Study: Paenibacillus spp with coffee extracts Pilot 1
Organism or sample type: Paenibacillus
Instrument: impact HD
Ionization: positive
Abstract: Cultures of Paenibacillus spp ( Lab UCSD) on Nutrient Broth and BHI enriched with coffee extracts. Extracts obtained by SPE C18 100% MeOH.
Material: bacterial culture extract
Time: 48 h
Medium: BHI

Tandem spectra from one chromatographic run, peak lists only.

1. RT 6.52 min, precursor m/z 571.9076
157.0956 (29), 211.1235 (11), 214.9477 (10), 223.1344 (8), 251.1310 (8), 273.1911 (6), 353.2231 (6), 429.2774 (7), 487.3206 (7), 553.3621 (100), 553.8626 (65), 554.3618 (18), 554.8608 (6), 568.8861 (7)

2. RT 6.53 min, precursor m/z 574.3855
553.3600 (1), 553.8654 (1), 574.3849 (100)

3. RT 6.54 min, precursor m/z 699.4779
117.0595 (1), 669.9523 (1), 699.4771 (100)

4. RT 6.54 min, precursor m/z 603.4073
157.0958 (1), 519.2590 (2), 520.2621 (1), 574.3849 (20), 574.8852 (12), 575.3882 (3), 575.8901 (1), 582.3840 (1), 582.8835 (1), 583.3782 (1), 600.0440 (1), 600.7217 (1), 601.0600 (1), 601.3950 (1), 603.4065 (100)

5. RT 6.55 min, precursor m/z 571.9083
99.0457 (14), 157.0958 (31), 183.1260 (9), 211.1232 (10), 214.9471 (8), 251.1323 (12), 295.1710 (7), 329.2305 (8), 553.3613 (100), 553.8607 (61), 554.3608 (13), 569.3195 (9), 570.3116 (7)

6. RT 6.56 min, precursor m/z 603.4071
519.2591 (1), 574.3856 (7), 574.8857 (2), 575.3882 (1), 582.3819 (1), 582.8854 (1), 600.7266 (1), 601.0621 (1), 603.4066 (100)

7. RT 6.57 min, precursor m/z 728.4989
117.0587 (1), 175.1089 (1), 574.3888 (1), 574.8826 (1), 575.3807 (1), 685.4379 (5), 686.4391 (3), 691.9530 (1), 698.4684 (2), 698.9707 (3), 699.4764 (13), 699.9799 (9), 700.4855 (3), 725.1150 (1), 725.4354 (1), 728.4990 (100)

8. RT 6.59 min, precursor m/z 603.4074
519.2563 (1), 582.3843 (1), 582.8854 (1), 600.7285 (1), 601.0605 (1), 603.4066 (100)

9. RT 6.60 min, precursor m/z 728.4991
175.1076 (1), 685.4398 (2), 686.4387 (1), 698.4692 (1), 698.9685 (1), 699.4758 (3), 699.9788 (2), 728.4993 (100)

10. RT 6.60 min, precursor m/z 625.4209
393.9615 (2), 415.9653 (2), 475.9902 (2), 477.9844 (4), 540.0041 (12), 558.0102 (3), 622.0284 (100), 623.0328 (24), 625.4209 (79)

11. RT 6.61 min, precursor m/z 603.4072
157.0960 (1), 582.3812 (1), 582.8822 (1), 603.4069 (100)

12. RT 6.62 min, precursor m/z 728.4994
117.0586 (1), 603.4062 (1), 685.4362 (3), 686.4371 (1), 698.4694 (1), 699.4822 (1), 728.4984 (100)

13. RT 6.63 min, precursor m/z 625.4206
393.9625 (2), 475.9910 (2), 477.9846 (4), 540.0029 (12), 541.0054 (2), 558.0139 (3), 622.0286 (100), 623.0309 (24), 625.4195 (51)

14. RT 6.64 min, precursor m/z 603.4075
582.3829 (1), 582.8833 (1), 603.4069 (100)

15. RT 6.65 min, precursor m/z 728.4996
117.0586 (1), 685.4370 (2), 686.4430 (1), 698.4711 (1), 728.4992 (100)

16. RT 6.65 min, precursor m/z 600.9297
157.0954 (53), 215.1451 (10), 371.2351 (8), 519.2592 (32), 520.2578 (11), 582.3819 (100), 582.8837 (63), 583.3851 (18), 583.8831 (8), 597.4073 (11), 597.9096 (17), 598.3348 (13), 598.3964 (36), 598.8966 (20), 599.3981 (13)

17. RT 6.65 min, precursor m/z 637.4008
603.4069 (100), 603.9079 (71), 604.4092 (36), 604.9125 (9), 605.4129 (3), 633.9340 (8), 634.4319 (3), 634.7491 (4), 635.0807 (3), 635.4199 (2)

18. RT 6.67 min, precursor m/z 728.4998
603.4059 (1), 685.4355 (2), 686.4427 (1), 698.4716 (1), 698.9710 (1), 728.4993 (100)

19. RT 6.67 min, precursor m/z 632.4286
603.4067 (18), 603.9077 (9), 604.4103 (2), 604.9133 (1), 611.4023 (1), 611.9053 (1), 629.4059 (1), 629.7404 (1), 630.0735 (1), 630.4080 (1), 632.4286 (100)

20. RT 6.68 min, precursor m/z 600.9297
99.0463 (17), 157.0951 (27), 215.1427 (9), 371.2347 (10), 429.2750 (10), 519.2590 (52), 520.2612 (16), 582.3813 (100), 582.8842 (67), 583.3840 (16), 598.3339 (17), 598.3980 (51), 598.8950 (34), 599.3337 (19), 599.3960 (26)

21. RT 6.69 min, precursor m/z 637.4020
602.4010 (2), 603.4058 (100), 603.9077 (69), 604.4111 (31), 604.9147 (10), 632.9323 (4), 633.4321 (11), 633.9335 (53), 634.4333 (18), 634.7466 (8), 634.9350 (5), 635.0832 (9), 635.4235 (6)

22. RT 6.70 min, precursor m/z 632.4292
603.4072 (4), 603.9080 (2), 604.4099 (1), 611.4044 (1), 629.4047 (1), 629.7399 (1), 632.4286 (100)

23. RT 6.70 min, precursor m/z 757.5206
117.0595 (1), 175.1098 (1), 413.2547 (1), 588.3059 (1), 603.4097 (1), 632.4307 (1), 632.9291 (1), 720.9832 (1), 727.4913 (2), 727.9932 (2), 728.4990 (17), 729.0008 (10), 729.5016 (4), 730.0110 (1), 753.7996 (1), 754.4733 (1), 755.5007 (1), 757.5209 (100)

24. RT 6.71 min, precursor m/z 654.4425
157.0964 (1), 186.9708 (1), 197.1057 (1), 213.1417 (1), 214.9477 (1), 228.9651 (1), 244.1111 (4), 245.1142 (1), 440.2436 (1), 519.2583 (2), 520.2587 (1), 629.4067 (1), 630.0749 (1), 633.4213 (1), 643.4280 (1), 643.9266 (1), 651.4025 (1), 651.7500 (1), 652.0764 (1), 654.4417 (100)

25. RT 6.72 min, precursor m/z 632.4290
157.0957 (1), 603.4076 (1), 611.4054 (1), 611.9077 (1), 629.4054 (1), 629.7408 (1), 632.4291 (100)

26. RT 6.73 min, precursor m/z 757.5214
117.0595 (1), 175.1103 (1), 413.2581 (2), 632.4266 (1), 727.4869 (1), 728.0005 (1), 728.4987 (4), 729.0022 (3), 729.5015 (1), 757.5207 (100)

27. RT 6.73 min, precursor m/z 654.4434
157.0956 (1), 169.1104 (1), 214.9473 (1), 228.9614 (1), 244.1101 (5), 519.2586 (2), 520.2589 (1), 625.4166 (1), 629.4042 (1), 629.7355 (1), 630.4135 (1), 632.4285 (1), 632.9299 (1), 633.4235 (1), 633.9196 (1), 634.4284 (1), 634.7458 (1), 635.0826 (1), 643.4143 (1), 643.9236 (1), 644.4167 (1), 651.4125 (1), 651.7360 (1), 654.4424 (100)

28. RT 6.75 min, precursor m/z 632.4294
157.0950 (1), 611.4068 (1), 611.9086 (1), 629.7414 (1), 632.4289 (100)

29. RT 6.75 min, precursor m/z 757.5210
413.2572 (2), 632.9305 (1), 727.4855 (1), 727.9910 (1), 728.4976 (1), 728.9993 (1), 757.5208 (100)

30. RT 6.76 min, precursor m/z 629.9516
99.0466 (20), 157.0959 (78), 215.1404 (16), 371.2288 (13), 429.2722 (13), 605.3999 (12), 611.4036 (100), 611.9084 (52), 612.4075 (20), 626.4250 (45), 626.9300 (55), 627.4363 (14)

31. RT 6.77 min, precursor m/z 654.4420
104.9590 (1), 128.9221 (1), 157.0965 (1), 158.9389 (1), 169.1103 (1), 176.9885 (1), 186.9743 (1), 214.9503 (2), 228.9630 (2), 244.1112 (9), 244.9415 (1), 245.1130 (1), 295.1342 (1), 310.1946 (1), 336.3513 (1), 440.2456 (1), 519.2599 (4), 520.2555 (1), 610.0582 (1), 629.4127 (2), 629.7564 (1), 630.0639 (1), 632.4348 (1), 633.9208 (1), 643.4163 (4), 643.9328 (1), 644.4269 (1), 651.3192 (1), 651.4053 (2), 651.5637 (1), 651.7461 (1), 652.0813 (1), 652.4059 (1), 654.4415 (100)

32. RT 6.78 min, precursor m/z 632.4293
157.0956 (1), 611.4052 (1), 632.4291 (100)

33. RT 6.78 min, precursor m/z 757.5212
117.0587 (1), 413.2595 (1), 632.4303 (1), 632.9338 (1), 727.4928 (1), 727.9929 (1), 757.5209 (100)

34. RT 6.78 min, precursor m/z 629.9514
99.0467 (21), 157.0962 (83), 158.1002 (16), 215.1444 (18), 371.2320 (16), 429.2763 (19), 605.3962 (19), 611.4056 (100), 611.9045 (66), 612.4100 (31), 626.4243 (39), 626.9282 (43)

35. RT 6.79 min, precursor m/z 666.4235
519.2598 (2), 632.4286 (100), 632.9307 (77), 633.4318 (33), 633.9319 (12), 634.4308 (2), 662.4530 (5), 662.9559 (18), 663.4481 (9), 663.7749 (3)

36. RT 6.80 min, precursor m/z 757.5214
117.0596 (1), 175.1091 (1), 632.4281 (1), 727.4937 (1), 727.9952 (1), 757.5209 (100)

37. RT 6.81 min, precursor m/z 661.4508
157.0954 (1), 632.4291 (14), 632.9307 (7), 633.4311 (2), 633.9307 (1), 659.1019 (1), 659.4298 (1), 661.4504 (100)

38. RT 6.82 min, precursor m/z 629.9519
99.0455 (15), 157.0967 (43), 228.9601 (10), 371.2261 (12), 610.4111 (10), 611.4054 (100), 611.9070 (37), 612.4036 (18), 626.4330 (12), 627.4037 (11)

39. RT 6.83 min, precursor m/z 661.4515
157.0953 (1), 632.4295 (4), 632.9308 (2), 633.4338 (1), 640.4228 (1), 658.7653 (1), 659.1004 (1), 661.4509 (100)

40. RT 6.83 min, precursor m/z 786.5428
117.0592 (1), 661.4435 (1), 661.9505 (1), 662.4650 (1), 726.8096 (1), 727.1437 (1), 727.4783 (1), 749.5004 (1), 752.4836 (1), 756.5133 (2), 757.0187 (1), 757.5222 (17), 758.0245 (12), 758.5262 (5), 759.0306 (1), 760.8373 (1), 761.1768 (1), 761.5001 (1), 782.8129 (1), 783.1454 (1), 786.5428 (100)
